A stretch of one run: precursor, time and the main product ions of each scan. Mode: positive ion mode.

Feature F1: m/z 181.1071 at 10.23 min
> (67.053 157)
> (69.031 131)
> (69.070 166)
> (77.039 120)
> (79.055 367)
> (81.070 237)
> (91.054 318)
> (93.070 719)
> (95.085 428)
> (97.064 143)
> (105.070 319)
> (107.049 82)
> (107.086 999)
> (108.090 92)
> (109.065 63)
> (109.102 65)
> (111.044 63)
> (111.081 103)
> (119.086 186)
> (120.093 65)
> (121.064 150)
> (121.102 454)
> (122.102 61)
> (125.058 69)
> (135.117 717)
> (139.077 118)
> (145.103 219)
> (163.111 220)

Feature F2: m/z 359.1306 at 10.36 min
> (67.049 55)
> (93.071 51)
> (95.085 801)
> (96.089 81)
> (161.154 52)
> (197.050 48)
> (227.069 91)
> (228.069 48)
> (231.064 999)
> (232.070 174)
> (237.119 59)
> (241.079 53)
> (244.080 55)
> (245.081 135)
> (257.094 59)
> (267.091 51)
> (308.116 68)
> (313.038 148)
> (315.045 48)
> (325.140 174)
> (326.139 54)
> (327.103 61)
> (328.059 100)
> (331.049 321)
> (332.067 49)
> (346.071 121)

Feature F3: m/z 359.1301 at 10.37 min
> (67.054 68)
> (84.019 63)
> (94.037 57)
> (95.086 999)
> (97.063 107)
> (163.802 59)
> (227.065 71)
> (231.064 993)
> (231.171 57)
> (232.070 158)
> (241.089 65)
> (243.067 85)
> (244.075 119)
> (245.081 225)
> (246.088 78)
> (265.143 54)
> (267.102 70)
> (299.230 64)
> (307.127 134)
> (313.035 112)
> (325.144 170)
> (325.191 137)
> (327.129 81)
> (328.057 88)
> (331.046 427)
> (332.063 102)
> (346.072 177)
> (347.108 61)

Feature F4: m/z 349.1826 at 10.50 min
> (81.070 280)
> (109.105 237)
> (129.071 243)
> (137.059 382)
> (143.085 346)
> (153.053 395)
> (157.066 962)
> (158.069 210)
> (161.062 334)
> (163.077 269)
> (171.079 601)
> (175.075 580)
> (177.090 266)
> (187.074 557)
> (189.090 999)
> (197.097 299)
> (201.089 329)
> (203.104 441)
> (211.113 590)
> (215.108 432)
> (216.112 348)
> (223.111 369)
> (229.123 707)
> (231.138 241)
> (234.129 327)
> (237.125 211)
> (241.117 435)
> (297.182 269)

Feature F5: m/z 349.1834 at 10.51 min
> (81.070 262)
> (109.102 282)
> (129.069 246)
> (137.059 461)
> (143.085 312)
> (153.054 450)
> (157.065 778)
> (161.062 249)
> (163.076 269)
> (171.080 612)
> (175.075 492)
> (177.088 303)
> (183.116 219)
> (185.096 184)
> (187.074 416)
> (189.091 999)
> (197.129 208)
> (201.092 276)
> (203.107 192)
> (207.101 176)
> (211.111 481)
> (215.107 494)
> (216.115 189)
> (223.110 289)
> (225.129 170)
> (229.120 691)
> (234.124 249)
> (241.122 411)

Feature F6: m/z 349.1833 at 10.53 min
> (81.070 282)
> (109.102 192)
> (129.070 321)
> (137.060 367)
> (143.086 256)
> (153.055 420)
> (157.065 649)
> (161.059 310)
> (163.079 258)
> (171.081 605)
> (175.075 420)
> (177.089 266)
> (185.097 237)
> (187.076 418)
> (189.090 999)
> (197.096 214)
> (201.092 393)
> (203.107 368)
> (209.130 250)
> (211.113 440)
> (215.106 441)
> (216.114 261)
> (223.108 378)
> (229.122 637)
> (234.126 213)
> (237.126 228)
> (241.122 463)
> (297.182 230)

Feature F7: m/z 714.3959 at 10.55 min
> (97.067 38)
> (203.107 21)
> (217.120 20)
> (241.122 42)
> (255.138 78)
> (257.154 53)
> (259.133 49)
> (273.146 54)
> (285.184 55)
> (287.201 26)
> (297.186 168)
> (298.184 45)
> (315.196 999)
> (316.198 199)
> (317.200 26)
> (331.188 81)
> (349.198 77)
> (350.208 29)
> (366.228 75)

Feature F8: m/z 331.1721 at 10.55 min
> (67.054 158)
> (81.070 68)
> (109.101 999)
> (110.104 104)
> (157.100 30)
> (161.093 36)
> (177.055 57)
> (185.100 30)
> (187.111 96)
> (189.091 96)
> (195.117 45)
> (199.110 37)
> (199.145 29)
> (203.107 30)
> (209.130 32)
> (213.126 77)
> (217.120 34)
> (225.127 47)
> (227.110 40)
> (227.142 71)
> (229.120 57)
> (241.122 40)
> (255.143 51)
> (257.115 51)
> (267.177 40)
> (285.184 57)
> (295.168 37)
> (313.179 39)

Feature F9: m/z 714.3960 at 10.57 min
> (97.066 44)
> (241.125 24)
> (255.137 50)
> (257.152 69)
> (259.134 55)
> (273.149 60)
> (285.186 43)
> (297.185 203)
> (298.190 31)
> (315.196 999)
> (316.200 186)
> (331.191 85)
> (349.203 43)
> (366.228 89)

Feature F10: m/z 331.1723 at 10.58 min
> (67.054 136)
> (81.070 100)
> (109.101 999)
> (110.104 95)
> (157.100 35)
> (159.115 32)
> (171.117 39)
> (177.054 31)
> (185.095 32)
> (185.131 35)
> (187.113 92)
> (189.092 60)
> (195.114 42)
> (201.092 31)
> (203.105 36)
> (211.112 40)
> (213.127 91)
> (215.103 39)
> (225.129 35)
> (227.106 32)
> (227.144 46)
> (229.122 28)
> (241.121 30)
> (243.139 36)
> (255.139 74)
> (267.178 33)
> (285.188 54)
> (313.186 56)

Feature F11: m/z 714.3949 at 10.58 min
> (97.064 30)
> (241.122 25)
> (243.135 20)
> (255.136 60)
> (257.154 60)
> (259.134 50)
> (273.147 68)
> (285.187 46)
> (287.202 21)
> (297.186 185)
> (298.187 36)
> (315.196 999)
> (316.200 228)
> (317.203 23)
> (331.192 57)
> (332.190 23)
> (349.200 45)
> (366.230 93)
> (367.229 23)

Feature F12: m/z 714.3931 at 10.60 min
> (97.065 36)
> (241.121 30)
> (243.135 23)
> (255.139 59)
> (257.155 55)
> (259.133 49)
> (273.151 31)
> (285.185 43)
> (287.203 21)
> (297.185 203)
> (298.193 30)
> (315.196 999)
> (316.201 182)
> (317.199 30)
> (331.189 71)
> (349.205 46)
> (366.230 68)

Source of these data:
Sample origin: Eremophila duttonii
MS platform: micrOTOF-Q II
Study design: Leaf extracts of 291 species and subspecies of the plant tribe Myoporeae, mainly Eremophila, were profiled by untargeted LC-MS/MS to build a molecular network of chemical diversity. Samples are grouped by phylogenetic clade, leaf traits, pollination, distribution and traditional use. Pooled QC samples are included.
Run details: material: leaf extract; phylogenetic clade: h; setting: eremean
Data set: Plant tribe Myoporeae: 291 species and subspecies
